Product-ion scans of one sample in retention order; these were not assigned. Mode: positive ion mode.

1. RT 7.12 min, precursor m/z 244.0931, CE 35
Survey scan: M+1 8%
above 50% of base peak: [112.068]

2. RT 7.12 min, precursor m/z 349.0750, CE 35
above 50% of base peak: [136.092, 137.076]
below 5%: [120.080]

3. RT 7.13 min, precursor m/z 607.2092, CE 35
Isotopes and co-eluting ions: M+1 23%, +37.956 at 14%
above 50% of base peak: [395.198]
5-20%: [363.198, 396.299]

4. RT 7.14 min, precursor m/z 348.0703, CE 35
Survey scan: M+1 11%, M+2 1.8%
above 50% of base peak: [136.108]
below 5%: [119.158]

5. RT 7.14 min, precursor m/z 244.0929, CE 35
above 50% of base peak: [112.035]

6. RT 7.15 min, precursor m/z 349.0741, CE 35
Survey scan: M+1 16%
above 50% of base peak: [136.060, 137.020]
below 5%: [120.149]

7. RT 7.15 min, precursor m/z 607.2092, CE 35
above 50% of base peak: [395.266]
5-20%: [363.283, 396.264]

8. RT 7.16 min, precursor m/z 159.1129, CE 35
above 50% of base peak: [140.972]
20-50%: [131.020]
5-20%: [80.991, 103.074, 113.088, 114.107, 115.076, 117.063, 127.020, 142.073]
below 5%: [97.033]

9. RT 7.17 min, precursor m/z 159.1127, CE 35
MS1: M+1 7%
above 50% of base peak: [71.054, 141.110]
20-50%: [70.068, 131.049]
5-20%: [95.116, 99.138, 113.061, 114.156, 115.102, 127.128, 142.121]

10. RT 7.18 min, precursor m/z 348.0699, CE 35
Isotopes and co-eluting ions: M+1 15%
above 50% of base peak: [136.107]
below 5%: [119.071]

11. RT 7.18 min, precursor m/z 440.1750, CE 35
above 50% of base peak: [287.037, 304.930, 422.085]
20-50%: [175.149]
5-20%: [157.121, 233.262, 251.184, 269.118, 404.083]
below 5%: [223.118, 241.183, 277.268]

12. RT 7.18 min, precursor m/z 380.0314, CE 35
above 50% of base peak: [311.962]

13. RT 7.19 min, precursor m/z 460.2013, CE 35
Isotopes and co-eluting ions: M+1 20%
above 50% of base peak: [279.983, 297.899, 324.882]
20-50%: [163.080, 288.947]
5-20%: [145.103, 259.007, 306.881, 343.013, 442.087]

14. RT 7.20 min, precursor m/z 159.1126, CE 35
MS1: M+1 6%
above 50% of base peak: [141.004]
5-20%: [81.055, 99.134, 115.023, 127.092, 131.096, 142.103]
below 5%: [117.099, 122.995]

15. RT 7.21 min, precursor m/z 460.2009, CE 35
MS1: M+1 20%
above 50% of base peak: [279.846, 297.892, 324.812]
20-50%: [289.040]
5-20%: [145.060, 163.123, 297.250, 306.738, 342.989, 441.883]
below 5%: [324.137]

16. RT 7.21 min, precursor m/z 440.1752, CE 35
above 50% of base peak: [305.032, 422.193]
20-50%: [286.986]
5-20%: [156.916, 175.032, 269.040, 322.954, 367.000, 403.831]
below 5%: [339.267]

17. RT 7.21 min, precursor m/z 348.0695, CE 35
above 50% of base peak: [136.083]
below 5%: [119.109]

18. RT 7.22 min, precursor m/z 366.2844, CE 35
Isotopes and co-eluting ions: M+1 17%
above 50% of base peak: [249.021]
5-20%: [204.218]
below 5%: [347.926]

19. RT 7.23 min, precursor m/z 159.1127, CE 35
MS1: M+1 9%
above 50% of base peak: [141.086]
5-20%: [99.134, 111.074, 113.021, 115.120, 117.104, 127.024, 131.123, 142.145]
below 5%: [102.094]

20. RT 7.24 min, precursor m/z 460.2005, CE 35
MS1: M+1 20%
above 50% of base peak: [279.906, 297.852, 325.032]
20-50%: [324.375]
5-20%: [145.135, 163.078, 258.848, 289.141, 296.897, 306.681, 342.662, 441.915]

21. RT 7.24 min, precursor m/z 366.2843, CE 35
above 50% of base peak: [249.092]
5-20%: [173.090, 204.220, 347.906]

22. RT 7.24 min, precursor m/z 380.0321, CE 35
above 50% of base peak: [311.964]

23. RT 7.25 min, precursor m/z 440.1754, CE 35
above 50% of base peak: [304.947, 422.140]
20-50%: [287.143]
5-20%: [156.969, 175.048, 240.927, 251.034, 269.160, 339.227, 342.167, 404.257, 431.238]
below 5%: [317.842, 338.236, 352.129, 366.175]

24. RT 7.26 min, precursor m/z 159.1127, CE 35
above 50% of base peak: [141.097]
20-50%: [131.110]
5-20%: [70.096, 81.025, 99.088, 113.054, 115.064, 126.985, 142.162]

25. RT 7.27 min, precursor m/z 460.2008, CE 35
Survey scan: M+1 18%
above 50% of base peak: [280.035, 297.815]
20-50%: [288.719, 324.769]
5-20%: [144.813, 162.957, 258.910]
below 5%: [342.903, 442.059]

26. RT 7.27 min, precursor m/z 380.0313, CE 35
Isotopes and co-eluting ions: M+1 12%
above 50% of base peak: [311.904]

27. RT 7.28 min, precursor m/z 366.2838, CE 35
above 50% of base peak: [249.063]
5-20%: [203.153, 204.194]
below 5%: [172.960, 185.191]

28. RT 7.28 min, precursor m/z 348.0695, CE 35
above 50% of base peak: [136.067]
5-20%: [119.137]

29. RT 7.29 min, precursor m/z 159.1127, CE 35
above 50% of base peak: [141.027]
5-20%: [70.094, 72.087, 99.117, 115.098, 117.086, 127.052, 131.160, 142.097]
below 5%: [114.150, 117.954]

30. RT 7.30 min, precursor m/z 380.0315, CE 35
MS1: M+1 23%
above 50% of base peak: [311.949]

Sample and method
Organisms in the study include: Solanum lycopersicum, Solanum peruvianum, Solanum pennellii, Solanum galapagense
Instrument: LTQ-FT (Thermo Fisher Scientific)
Sample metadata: cultivar: LA1777; organism: Solanum habrochaites; tissue: fruit
Title: Comparison of fruit metabolites among tomato varieties 2
